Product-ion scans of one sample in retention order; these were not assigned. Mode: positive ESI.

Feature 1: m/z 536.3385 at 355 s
104.1061 10000, 132.1035 4088, 159.1156 2268, 184.0819 4239, 185.0742 2268, 228.0909 2417, 266.9551 2381, 281.1337 2232, 396.8475 2342, 411.1555 2566, 418.3175 3533, 474.1271 2454, 500.2661 2417, 502.3291 2566

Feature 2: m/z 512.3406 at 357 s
104.1069 10000, 132.1003 4316, 133.1054 1464, 184.0726 3076, 201.0679 1439, 226.1053 1439, 240.1853 1564, 341.1079 1464, 373.0892 1538, 387.2207 1538, 452.2441 2184, 454.2746 4243, 455.2761 1514, 493.2932 1464

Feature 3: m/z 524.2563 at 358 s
120.9659 7329, 161.1300 1407, 164.0082 7490, 171.1176 1606, 187.1472 1355, 195.0011 1859, 203.1798 2151, 269.2237 1700, 361.2702 10000, 362.2733 4741, 383.2562 5405, 384.2581 2271, 481.2338 6943, 482.2317 1740

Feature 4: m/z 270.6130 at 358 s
117.9955 1941, 118.9180 4028, 136.9290 10000, 153.0251 2588, 154.9409 6851, 155.0798 2264, 161.9647 2588, 183.9899 1853, 191.0507 1853, 192.9544 3264, 210.9658 6060, 229.0354 1853, 236.9822 1912, 251.1048 1912

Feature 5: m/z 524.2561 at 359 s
120.9655 4241, 129.0560 3386, 145.0490 2373, 164.0076 10000, 199.1684 8071, 243.1092 2279, 291.0570 2310, 361.2679 5063, 362.2750 2974, 376.6656 2405, 383.2533 8989, 384.2603 5093, 401.2725 3418, 481.2324 5063

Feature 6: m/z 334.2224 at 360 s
105.0691 3020, 123.0821 2013, 131.0335 2371, 132.0241 2371, 133.1033 2111, 196.0067 2142, 214.1919 1980, 217.0441 2142, 218.1508 2078, 246.1425 10000, 247.1443 3311, 274.0744 2273, 318.2100 2338, 326.1329 1948

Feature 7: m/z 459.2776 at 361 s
107.0838 10000, 111.0828 5464, 136.0351 5556, 155.1391 5648, 164.9903 5556, 173.1383 5186, 185.0660 6206, 187.1157 5556, 207.1123 5464, 213.1299 5556, 229.1500 5648, 307.2437 5186, 387.1270 5648, 407.3186 5464

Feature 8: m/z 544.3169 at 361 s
129.0544 1261, 149.1279 1281, 154.8913 1281, 183.0497 2208, 184.0729 10000, 189.0070 1261, 213.1270 1261, 229.0988 1281, 271.0907 1224, 353.0089 1299, 371.1354 1187, 430.7948 1187, 451.4861 2338, 458.2628 1243

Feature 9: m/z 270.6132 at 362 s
97.0303 3008, 118.9184 5044, 125.0970 1976, 136.9305 8350, 154.9395 10000, 155.0399 1976, 157.0860 2095, 176.9614 4336, 177.0567 1976, 180.9521 1947, 192.9558 3511, 210.9655 3923, 228.9706 2625, 246.9908 2006

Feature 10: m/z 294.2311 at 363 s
107.0842 1558, 109.0647 1768, 118.9183 2140, 119.0837 1837, 123.0377 1534, 133.1001 1930, 137.0594 10000, 138.0626 2349, 146.0668 1465, 147.0716 1418, 147.1148 1418, 151.0735 1488, 231.1274 1721, 250.9314 1488

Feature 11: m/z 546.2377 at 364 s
57.9006 674, 91.0542 665, 104.1073 4312, 105.1119 674, 125.0009 840, 183.0563 958, 184.0721 10000, 185.0744 723, 203.1823 694, 247.1065 674, 369.6608 684, 485.2102 870, 526.3315 733, 544.3384 704

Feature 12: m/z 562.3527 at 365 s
78.9786 1255, 93.0726 1273, 102.0542 2600, 104.1067 10000, 117.0724 1416, 120.0651 2223, 131.0883 1201, 132.1011 1147, 149.0625 1219, 204.0387 1595, 278.0824 1130, 288.1514 1326, 440.1522 1183, 507.2418 2277

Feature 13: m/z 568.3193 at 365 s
104.1076 6836, 107.0861 1982, 137.0586 1953, 142.0520 2190, 147.1081 2219, 158.9602 1804, 167.9796 1864, 184.0731 10000, 255.0630 1864, 263.0903 2041, 311.2585 1923, 320.2509 3196, 416.1914 1835, 507.2441 3284

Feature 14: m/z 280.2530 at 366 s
91.0560 4182, 95.0852 5723, 97.0980 3113, 100.0774 3774, 105.0684 2893, 107.0863 10000, 109.0638 3240, 109.1010 7231, 110.1064 3176, 114.0958 4717, 121.0990 6729, 123.1174 5942, 133.1004 6318, 147.1171 3711

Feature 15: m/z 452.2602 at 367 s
123.0778 2258, 185.0663 2290, 232.0679 2194, 237.2226 4128, 238.2252 2129, 280.2641 4033, 282.2772 4678, 287.1725 2517, 311.2547 10000, 312.2607 5679, 313.2727 8838, 314.2700 2517, 320.2575 3225, 377.2497 2773

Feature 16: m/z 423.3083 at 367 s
121.1031 1028, 157.1013 4875, 158.1046 1215, 177.0201 1106, 196.1295 1137, 209.1328 1776, 211.1501 1199, 220.9376 1277, 251.1787 1729, 318.2099 1511, 336.2178 1090, 359.1932 1184, 363.2677 10000, 364.2722 1636

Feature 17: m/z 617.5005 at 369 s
158.0797 2056, 283.1196 633, 317.2241 606, 318.2406 1494, 320.2556 10000, 321.2596 1213, 322.2685 800, 348.1950 562, 349.2319 756, 361.2720 721, 420.6981 633, 482.3445 703, 547.5240 633, 557.3282 729

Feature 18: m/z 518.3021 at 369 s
138.0646 1046, 146.9807 10000, 198.1133 1141, 228.0611 1252, 243.2046 1125, 281.0840 1157, 289.1536 1268, 302.9131 1062, 313.2737 5723, 315.2776 1664, 321.2564 1442, 331.8618 1125, 459.2477 2251, 471.3108 1188

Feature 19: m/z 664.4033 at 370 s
104.1111 10000, 132.1034 7388, 149.0990 5312, 184.0695 9366, 223.0191 5496, 223.1380 5583, 259.0835 5496, 289.9277 5312, 395.2802 9816, 401.2717 6304, 433.2236 5675, 456.8162 5675, 466.1661 5496, 646.4128 6125

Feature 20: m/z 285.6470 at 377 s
118.9204 6748, 135.0458 6987, 139.0037 6865, 146.0188 7109, 162.9477 7349, 180.9576 10000, 184.0687 9517, 185.0118 7832, 213.9180 7593, 218.1300 8433, 227.0940 7349, 256.1220 7832, 258.0398 7832, 277.1534 6865

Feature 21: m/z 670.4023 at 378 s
184.0718 10000, 279.0716 605, 336.2491 758, 337.2557 822, 340.3217 614, 354.2518 668, 355.1643 605, 357.1484 1119, 358.2554 605, 375.2131 614, 461.1725 641, 482.3702 920, 601.2596 623, 668.3929 794

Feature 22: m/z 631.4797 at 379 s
94.0290 566, 104.1078 792, 156.0922 601, 174.1057 757, 318.2394 10000, 319.2421 3550, 335.2155 540, 336.2503 914, 354.1985 548, 434.3271 592, 445.2666 601, 482.3614 514, 485.1974 1088, 521.3412 514

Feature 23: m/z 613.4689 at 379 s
104.1067 1052, 142.1227 667, 184.0717 1014, 185.0684 573, 216.0917 638, 280.1496 573, 318.2383 10000, 319.2426 1277, 320.2426 760, 415.6868 657, 445.2610 1287, 464.1645 854, 483.3488 1118, 504.3360 1146

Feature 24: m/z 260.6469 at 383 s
104.1071 9614, 112.9907 6411, 118.9208 3076, 130.0240 3813, 131.0061 3237, 136.9312 6187, 154.9393 5288, 162.9487 4136, 184.0742 10000, 192.9587 5288, 210.9717 6440, 228.9788 3044, 240.0312 3206, 244.0182 3364

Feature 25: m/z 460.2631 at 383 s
104.1064 484, 128.0639 484, 145.9998 759, 157.0438 775, 176.9929 3333, 195.0036 1114, 224.1557 525, 243.1403 484, 284.2926 557, 292.1105 718, 337.2718 1857, 417.2375 10000, 418.2387 2131, 419.2553 629

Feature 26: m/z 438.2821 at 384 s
146.9826 366, 155.0098 778, 157.0165 339, 184.0782 585, 213.1535 355, 227.1393 381, 235.1389 345, 266.2832 10000, 267.2878 2412, 268.2896 793, 284.2937 2595, 285.2987 637, 364.2564 569, 365.2704 454

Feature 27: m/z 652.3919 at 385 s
181.1534 668, 184.0734 10000, 185.0746 1670, 269.1058 679, 288.9254 668, 318.2385 1002, 319.2323 768, 438.2794 779, 445.2644 690, 505.3450 936, 539.3170 724, 650.4139 1147, 650.4475 679, 652.3894 947

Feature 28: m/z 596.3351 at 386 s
125.0033 839, 133.0988 706, 149.0940 693, 150.1261 827, 159.0805 815, 182.9928 693, 184.0729 10000, 243.0162 730, 268.0229 669, 282.9755 803, 352.6953 681, 453.3304 742, 521.2926 669, 524.2321 681

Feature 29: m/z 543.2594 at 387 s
123.1174 1255, 142.1278 1721, 147.0140 10000, 148.0194 1721, 165.0241 5059, 165.0928 1255, 184.0749 1660, 216.1508 1316, 244.9887 1721, 333.0301 1255, 397.1333 1519, 457.2793 1235, 461.2667 1276, 485.2946 1276

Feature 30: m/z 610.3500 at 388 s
121.0990 1071, 184.0723 10000, 187.0402 1179, 187.0729 1107, 212.1266 1053, 243.1782 1053, 245.1129 1071, 305.0407 1125, 307.1751 1089, 315.0768 1053, 320.2520 1107, 472.3882 1268, 546.3569 1107, 553.3008 1089

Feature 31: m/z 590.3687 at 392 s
104.1072 10000, 132.1015 2478, 178.1132 1094, 231.1731 1163, 273.1165 1094, 433.6707 1094, 445.2688 1487, 462.1610 1213, 472.3609 1196, 487.2737 1641, 509.1389 1128, 529.2910 1436, 531.2935 1231, 588.3726 1555

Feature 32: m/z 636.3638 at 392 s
170.0882 606, 184.0728 10000, 226.9473 1176, 304.8138 542, 339.0641 707, 341.2121 1332, 396.0947 542, 480.3574 597, 501.0677 606, 529.2974 542, 540.2969 634, 578.1967 542, 604.2681 634, 616.8421 652

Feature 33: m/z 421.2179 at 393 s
136.0583 1904, 146.9801 8569, 157.1010 1904, 163.0582 1904, 194.0997 1973, 211.1211 2211, 221.0549 5610, 227.0909 2109, 227.2001 3333, 267.1727 2279, 321.1404 10000, 352.1859 2041, 358.2065 2109, 374.2895 2075

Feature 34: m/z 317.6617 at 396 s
121.0993 7480, 153.0788 5566, 154.0010 7129, 162.0935 6260, 169.1013 7998, 171.9960 5566, 184.0685 5654, 187.1494 6348, 189.1248 5825, 193.1003 6172, 197.9793 5654, 207.0122 7827, 271.0974 6089, 283.2074 10000

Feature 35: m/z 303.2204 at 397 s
91.0543 4016, 105.0705 10000, 107.0832 3306, 117.0687 7554, 119.0838 2942, 129.0676 2512, 131.0844 7803, 132.0888 3042, 133.0996 2181, 143.0855 2561, 144.0906 2032, 145.0988 4512, 159.1178 2644, 173.1335 3801

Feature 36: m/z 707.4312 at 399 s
184.0719 10000, 251.1204 1579, 365.1469 1533, 408.2180 1419, 409.6790 1602, 410.1826 1350, 412.0654 1419, 441.2286 1327, 453.7741 1373, 508.8389 1557, 533.3559 1350, 543.1767 1557, 620.4070 1510, 704.4703 1533

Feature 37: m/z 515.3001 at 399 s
104.1059 3486, 104.1305 4972, 145.0909 3659, 146.9797 4341, 184.0707 3371, 194.9322 4000, 216.0068 3659, 268.9841 3770, 315.1175 3371, 328.2307 3544, 339.2856 4686, 459.2825 10000, 475.1970 4857, 499.2793 3371

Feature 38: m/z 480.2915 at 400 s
98.9862 431, 104.1079 1292, 111.1176 365, 124.0146 316, 135.1162 393, 184.0734 766, 265.2517 782, 283.2586 530, 308.2942 2477, 309.2981 768, 339.2901 10000, 340.2922 2637, 341.3044 1689, 342.3087 318

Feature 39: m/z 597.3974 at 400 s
184.0719 3689, 185.0771 1187, 227.1993 10000, 228.2090 1963, 244.0568 811, 253.0740 917, 285.2198 776, 299.1046 975, 320.2599 1187, 327.2375 823, 531.3462 893, 537.2882 893, 594.3651 823, 595.3724 776

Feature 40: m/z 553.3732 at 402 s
133.0870 2405, 149.1303 1005, 174.9658 944, 184.0750 989, 205.0810 1020, 227.2004 10000, 228.2070 1370, 267.2868 1050, 278.1716 1066, 325.0554 1005, 424.1210 989, 439.2835 989, 551.3539 1675, 551.3885 1355

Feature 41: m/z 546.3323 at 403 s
104.1089 1334, 125.1306 1801, 146.9811 10000, 184.0712 1377, 217.0821 1483, 267.2804 1377, 280.0969 1377, 340.2965 1483, 341.3041 8877, 343.2237 2330, 363.2899 1674, 486.2726 1907, 487.2820 6631, 506.2577 1377

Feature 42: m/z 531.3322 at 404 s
104.1063 6022, 106.0628 5828, 133.0963 5343, 184.0677 10000, 195.0785 5343, 229.2133 5537, 267.1143 6506, 273.0628 5440, 307.0310 5634, 350.3144 5440, 350.6535 6409, 361.0562 5537, 463.3209 6312, 524.3774 6506

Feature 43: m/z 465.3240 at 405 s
113.0569 1989, 135.0759 1901, 156.0726 1754, 161.0013 1696, 184.0730 1989, 194.9381 1666, 205.1551 1696, 227.1994 10000, 228.1998 3042, 258.0623 2018, 282.0653 2251, 323.0384 1959, 462.3105 1813, 463.3050 2456

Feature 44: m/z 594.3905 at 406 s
59.0419 750, 104.1062 1133, 160.0543 821, 184.0717 10000, 185.0774 928, 339.2787 990, 349.6890 634, 355.2599 562, 482.3638 928, 487.2780 812, 505.2352 1071, 514.3091 696, 587.3284 767, 591.3878 785

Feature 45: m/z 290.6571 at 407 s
98.9868 3276, 104.1067 5303, 112.9903 4353, 131.0061 2500, 184.0742 10000, 195.1438 3276, 210.9697 3835, 216.9843 3318, 219.1424 2585, 227.2003 8447, 238.1235 2585, 261.1631 2629, 288.0496 3276, 289.1213 3276

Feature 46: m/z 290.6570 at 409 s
112.9891 6001, 131.0012 4177, 149.0327 3823, 153.0019 3472, 154.9404 3823, 167.0387 3647, 171.0128 3530, 184.0710 10000, 189.1625 3411, 211.9919 3823, 227.1354 4058, 227.2007 4587, 254.9862 3589, 256.8226 4236

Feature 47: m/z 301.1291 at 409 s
104.1065 8237, 112.9913 3367, 125.0013 2040, 136.9285 6279, 139.0244 2554, 154.9416 2100, 162.9436 3960, 180.9559 3960, 181.0285 2020, 184.0727 10000, 185.0736 1881, 192.9568 2554, 198.9682 2178, 210.9678 2040

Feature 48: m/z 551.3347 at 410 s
105.1076 4799, 146.9822 4961, 184.0734 10000, 227.2000 5358, 321.2092 4961, 324.3055 5197, 339.2884 7917, 341.2998 6079, 357.2465 4799, 443.2503 5437, 461.2589 6559, 463.2930 5197, 489.2768 5118, 548.3459 5039

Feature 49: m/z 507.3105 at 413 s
104.1077 10000, 121.0658 5033, 165.0929 3907, 167.0677 4041, 168.0751 5101, 184.0752 6690, 185.0744 4439, 199.1006 4439, 218.9895 5033, 227.2024 4106, 230.0008 4240, 261.0284 5496, 334.3208 3907, 467.3090 6292

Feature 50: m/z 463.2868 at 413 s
125.0016 6841, 158.9602 6421, 169.0905 6735, 184.0702 10000, 189.1278 6421, 217.1263 7582, 221.1092 6735, 229.1986 6527, 238.0501 6633, 270.2366 7053, 293.0945 6735, 298.9359 7053, 317.1745 10000, 339.1634 7787

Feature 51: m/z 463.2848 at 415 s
104.1117 6739, 149.0992 6420, 177.0839 5894, 181.0840 7371, 184.0715 10000, 199.0644 9682, 243.0850 7371, 282.1197 6739, 285.1798 7894, 314.6599 8000, 335.1078 7265, 355.3022 5894, 406.3003 6106, 447.2986 5894

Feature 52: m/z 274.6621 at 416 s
104.1076 8901, 112.9896 3101, 118.9206 3882, 136.9347 3081, 149.0289 2617, 154.9381 2742, 162.9452 3608, 180.9564 4282, 184.0733 10000, 192.9571 4473, 210.9662 6709, 216.9774 2216, 226.0119 2257, 228.9782 4263

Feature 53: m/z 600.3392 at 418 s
104.1073 4614, 228.0389 1326, 365.1831 771, 445.2653 783, 451.2535 1711, 473.3007 10000, 473.3578 988, 474.3067 4663, 475.3146 807, 532.3736 8721, 532.4635 1205, 533.3747 2686, 534.3895 1072, 591.2341 783

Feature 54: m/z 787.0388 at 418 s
466.3311 10000, 467.3371 2067, 488.3105 5347, 489.3172 3308, 510.3889 2637, 532.3748 9819, 533.3793 5117, 556.3048 1602, 558.3580 2480, 575.3824 1783, 591.8391 1499, 735.4039 1628, 783.2627 1654, 785.5089 1886

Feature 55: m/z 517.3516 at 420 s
99.0423 7563, 104.1094 6949, 121.0986 7803, 132.1041 7685, 133.1079 10000, 186.8900 6949, 235.9940 7195, 239.2366 7440, 247.2162 8293, 317.1564 7440, 347.2261 8661, 379.2307 7803, 399.1504 7440, 433.2729 8539

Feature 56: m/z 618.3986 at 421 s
104.1068 10000, 111.0475 2336, 132.1014 5031, 151.1108 1915, 178.1067 2995, 184.0743 4521, 184.0987 2904, 262.9229 2005, 385.2003 2035, 500.3981 2635, 503.4330 1856, 522.2940 1975, 604.3908 2125, 616.4158 3083

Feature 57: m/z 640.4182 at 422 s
125.0019 1603, 133.0830 1792, 184.0734 10000, 185.0742 2690, 198.1109 1711, 199.9415 1603, 326.1841 1630, 341.3061 3152, 376.2148 2092, 384.2010 1684, 453.3441 1956, 455.3347 2010, 581.3322 2500, 582.3499 1684

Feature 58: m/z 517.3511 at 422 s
95.0842 4111, 102.0679 5247, 132.0953 4325, 209.1199 4325, 213.0435 4253, 213.0638 3901, 225.0421 3687, 273.1567 4539, 399.2430 3901, 459.2472 3687, 475.2837 3970, 487.4552 4539, 498.3909 4042, 515.3629 10000

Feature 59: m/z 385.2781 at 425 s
99.0835 8464, 133.1005 7845, 143.0897 8154, 157.0981 10000, 191.1411 8768, 195.0737 9077, 201.0448 8616, 233.0885 9848, 248.1078 10000, 259.1047 8154, 266.9932 7693, 282.1580 7845, 358.1228 9848, 369.1968 8616

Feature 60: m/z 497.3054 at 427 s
104.1082 1028, 121.1027 613, 158.9596 510, 167.0080 613, 226.0212 527, 285.1458 1166, 307.1630 579, 325.1875 648, 419.2679 950, 437.2640 10000, 438.2663 1960, 439.2654 630, 478.3388 630, 479.3101 1131

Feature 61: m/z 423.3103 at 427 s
121.1016 779, 129.0665 726, 155.0828 1559, 157.1000 3877, 158.1035 1376, 181.0965 726, 183.1184 793, 211.1461 1437, 223.1469 712, 225.1666 1105, 363.2670 10000, 364.2715 3892, 365.2744 1715, 379.2918 732

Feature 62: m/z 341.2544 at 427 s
137.0431 1571, 143.0871 1947, 157.0987 10000, 158.1069 1991, 163.0054 1659, 177.1625 1527, 180.0776 1792, 183.0333 1527, 183.0730 1549, 191.0423 1681, 192.9561 1615, 196.1177 2854, 211.1570 2035, 246.0841 1571

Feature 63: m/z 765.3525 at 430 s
170.0830 1599, 184.0760 2334, 283.0180 8047, 307.1568 1624, 383.0891 1726, 402.1261 1726, 453.2908 1624, 483.3751 2005, 484.3588 1675, 505.3510 10000, 506.3506 1878, 507.3580 2031, 523.3536 2031, 572.3542 2310

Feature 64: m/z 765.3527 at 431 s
253.0608 1280, 283.0167 10000, 341.2968 2429, 391.6863 1454, 395.2075 1974, 444.2627 1388, 505.3486 6423, 506.3438 4361, 541.3422 2083, 545.4107 1454, 563.3948 1258, 578.4448 1324, 716.3461 1258, 763.4722 1454

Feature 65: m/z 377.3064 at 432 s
105.1075 1111, 107.9668 1398, 123.1181 1272, 142.0772 1738, 157.0998 10000, 158.0999 1864, 159.1136 1703, 169.1015 1201, 175.0258 1183, 185.1305 2294, 193.0859 1398, 199.1362 1559, 222.9052 1111, 226.9525 1272

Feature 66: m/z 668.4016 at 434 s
155.0103 1655, 166.0889 1750, 184.0698 10000, 342.3123 1559, 483.3576 5562, 484.3669 2039, 485.3579 6353, 486.3560 2086, 533.3915 1559, 549.4109 1583, 609.3475 7627, 610.3505 5034, 611.3611 2925, 613.3325 1942

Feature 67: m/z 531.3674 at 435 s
145.9951 3679, 147.0116 3619, 195.0035 3619, 249.1580 3927, 251.1316 3742, 264.8720 3803, 265.2595 4048, 339.2936 7485, 370.1706 3803, 441.2325 5520, 457.9144 3987, 473.3022 10000, 487.2927 6318, 505.1827 3987

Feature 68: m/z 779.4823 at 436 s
173.1256 5389, 184.0698 7648, 302.2409 8433, 321.2423 5304, 322.2668 5735, 329.1556 5304, 349.2729 4692, 351.0195 5127, 499.3369 10000, 529.2294 5304, 552.2704 4954, 720.4820 5997, 764.4066 4780, 776.4211 6955

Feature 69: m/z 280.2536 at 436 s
91.0538 4885, 93.0700 4753, 95.0853 10000, 97.0651 3010, 105.0687 4736, 107.0866 4111, 109.1017 9556, 110.1046 3042, 114.0913 3899, 119.0857 5049, 121.1023 6382, 133.1003 6709, 147.1186 3782, 161.1289 3354

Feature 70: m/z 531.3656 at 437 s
104.1089 2561, 145.9997 2121, 176.9907 1682, 191.1047 1682, 192.0081 3830, 197.0221 1854, 239.9790 2096, 251.1651 1682, 339.2906 9731, 340.2842 1854, 441.2342 3634, 459.2463 10000, 473.2933 4192, 529.3380 1707

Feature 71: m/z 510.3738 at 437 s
104.1076 10000, 127.0390 1829, 166.0555 1663, 184.0723 6675, 193.0797 1635, 218.1948 1995, 244.9091 1884, 292.8932 1855, 339.2890 6592, 340.2884 2937, 367.3267 2383, 423.2116 1689, 452.3390 1663, 469.3311 3103

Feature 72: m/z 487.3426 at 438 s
147.1227 4324, 155.0081 3743, 155.0378 4387, 190.1007 4001, 220.0334 3678, 237.0779 3678, 251.1718 3613, 257.2303 3806, 265.0923 3806, 268.0590 4645, 351.1313 3871, 367.1829 10000, 374.2636 3806, 453.2927 3678

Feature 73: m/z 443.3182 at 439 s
109.1031 8332, 119.0925 10000, 131.0932 5261, 149.0944 5527, 155.0059 5173, 177.1158 4912, 190.9966 6575, 196.0965 5966, 210.9659 6312, 213.0755 4912, 227.1819 4912, 251.0650 5173, 399.3068 5790, 401.0505 5173

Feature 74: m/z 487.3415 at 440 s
81.0491 10000, 149.0920 7197, 163.1098 6341, 184.0761 7438, 257.9386 6341, 274.2499 8294, 284.1593 6582, 284.2331 6582, 325.2109 6341, 367.1793 7070, 400.8314 7070, 440.2618 7070, 451.3000 7197, 485.3067 9144

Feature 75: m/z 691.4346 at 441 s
83.0844 2032, 184.0727 10000, 209.1054 1711, 253.1124 1899, 313.2141 1578, 372.8408 2086, 448.7707 1899, 457.2592 1952, 469.2355 2059, 490.3285 1631, 525.0947 1631, 547.3711 1631, 577.3799 1711, 689.4513 1765

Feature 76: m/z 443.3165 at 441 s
135.1179 6024, 151.0740 5819, 167.1425 7860, 175.1611 6430, 181.0813 7145, 183.1170 5920, 185.1342 6839, 210.0562 6635, 221.0799 6739, 254.0441 6329, 254.1171 10000, 369.1570 6225, 369.3329 6225, 425.3444 5819

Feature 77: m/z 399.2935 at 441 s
95.0880 7942, 105.0693 10000, 105.1142 7120, 133.1036 8082, 144.0922 9726, 147.1156 6846, 149.1356 8216, 163.0156 6986, 167.0654 6846, 285.1395 9312, 287.2100 7260, 288.1416 6712, 291.0950 6986, 371.0598 6986

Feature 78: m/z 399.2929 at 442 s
101.0289 6839, 106.0772 7891, 107.9900 7157, 125.0016 6209, 133.0988 5157, 139.1095 6943, 163.1475 5787, 172.9475 5365, 177.0280 7261, 185.0879 10000, 217.0354 6522, 260.9222 5683, 271.1730 5261, 283.2602 5261

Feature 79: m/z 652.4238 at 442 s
93.0746 847, 135.1131 872, 168.0776 872, 170.1272 784, 184.0728 10000, 187.0942 872, 213.1709 971, 216.1568 3313, 234.1771 1295, 307.6804 847, 339.2908 1382, 493.3997 809, 509.7703 822, 649.4328 1532

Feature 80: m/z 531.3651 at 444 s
97.0658 3855, 183.2082 3912, 194.9996 3185, 206.0913 3912, 253.0961 4134, 255.1583 3632, 290.0428 3128, 313.1396 3576, 314.0172 3632, 425.0646 3632, 473.3015 10000, 474.3146 3408, 489.2954 6370, 529.3372 5588

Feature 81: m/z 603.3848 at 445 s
117.0940 7702, 145.0685 10000, 167.0627 7836, 184.0688 7836, 184.1255 7836, 197.0812 7702, 294.1964 8378, 295.6763 8107, 313.2880 7836, 328.3115 7702, 398.3365 8107, 473.2531 7836, 502.2410 7969, 543.2997 7836

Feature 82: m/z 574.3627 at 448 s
104.1066 3774, 146.9796 1718, 195.0071 1091, 207.9955 2559, 344.7152 1252, 369.3393 2881, 370.3298 1484, 433.0189 1270, 471.2836 2147, 489.2883 3667, 515.3092 10000, 516.3120 3650, 517.2993 1879, 574.3713 2773

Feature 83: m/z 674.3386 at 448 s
184.0707 10000, 207.9970 4497, 347.1920 1422, 468.3620 1779, 489.3531 2072, 490.3526 2113, 495.4112 1444, 514.4579 1360, 548.4655 1422, 579.3913 1653, 587.3428 1674, 613.3358 1506, 615.3383 1360, 672.3929 1967

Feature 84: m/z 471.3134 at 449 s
95.0855 3768, 104.1040 3638, 135.0085 4091, 173.0908 3703, 176.0780 3897, 185.1251 4612, 206.1249 3768, 223.1502 3638, 232.1447 3247, 255.0461 3312, 314.2206 4156, 390.1902 3312, 419.8151 4091, 469.3192 10000

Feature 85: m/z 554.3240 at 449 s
98.9829 663, 104.1072 2861, 106.0513 817, 125.1373 663, 155.0093 2007, 173.0235 954, 184.0723 10000, 185.0749 672, 260.0525 826, 369.3361 7075, 370.3391 1235, 382.3298 1081, 534.3947 781, 552.4004 1063

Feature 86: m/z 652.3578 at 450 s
107.9630 1730, 165.1643 1654, 184.0716 10000, 198.1524 1578, 216.1563 3057, 249.1789 1630, 386.2623 1654, 390.2858 1780, 467.3738 5640, 468.3770 3684, 468.4286 2006, 480.1960 2180, 552.2603 1578, 650.4103 1730

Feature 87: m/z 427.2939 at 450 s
98.9710 5999, 109.0992 7197, 147.1176 6901, 158.9612 10000, 165.1311 5899, 171.0108 6498, 172.1239 5799, 173.0835 6198, 175.1186 8795, 199.0920 7700, 245.1989 5999, 269.2950 6598, 297.1833 5699, 341.1745 5699

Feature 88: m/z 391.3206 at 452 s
107.0834 1588, 111.1185 1744, 112.1236 2084, 142.0785 1588, 157.1013 10000, 158.1100 1693, 159.1156 3933, 171.1165 2527, 185.2096 1588, 195.8757 1615, 211.1474 1666, 223.1526 1641, 228.1811 1719, 250.1726 1562

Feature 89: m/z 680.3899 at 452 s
125.0954 3108, 184.0700 7397, 341.3040 10000, 342.3047 6792, 469.2603 2737, 477.3925 3513, 478.3914 4155, 493.3810 9155, 494.3978 3276, 495.4076 4392, 556.4948 4224, 677.4725 6689, 677.4801 3276, 678.4832 5303

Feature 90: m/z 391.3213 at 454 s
109.0970 1299, 121.0965 1320, 129.0695 3237, 136.9305 1382, 155.1071 1403, 157.0983 10000, 158.1042 2185, 159.1191 2145, 173.1360 1299, 174.1378 1382, 183.1195 1320, 267.1668 1628, 271.1534 1464, 352.0678 1505

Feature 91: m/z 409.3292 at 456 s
127.0513 10000, 128.0550 1423, 141.0716 1382, 157.0963 1118, 178.0701 1240, 185.1258 1138, 197.1117 1158, 211.1480 1281, 215.0521 1382, 241.1151 1544, 241.1893 1301, 255.1781 1260, 322.2058 1199, 324.1916 1219

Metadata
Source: Acropora yongei
Instrument: maXis
Study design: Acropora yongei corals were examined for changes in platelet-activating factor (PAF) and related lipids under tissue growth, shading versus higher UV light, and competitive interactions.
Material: coral tissue extract
Extract: 70% methanol
Method: C18 UPLC, positive ESI, maXis Q-TOF
Study: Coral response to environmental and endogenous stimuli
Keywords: coral, bleaching, growth, ontogeny
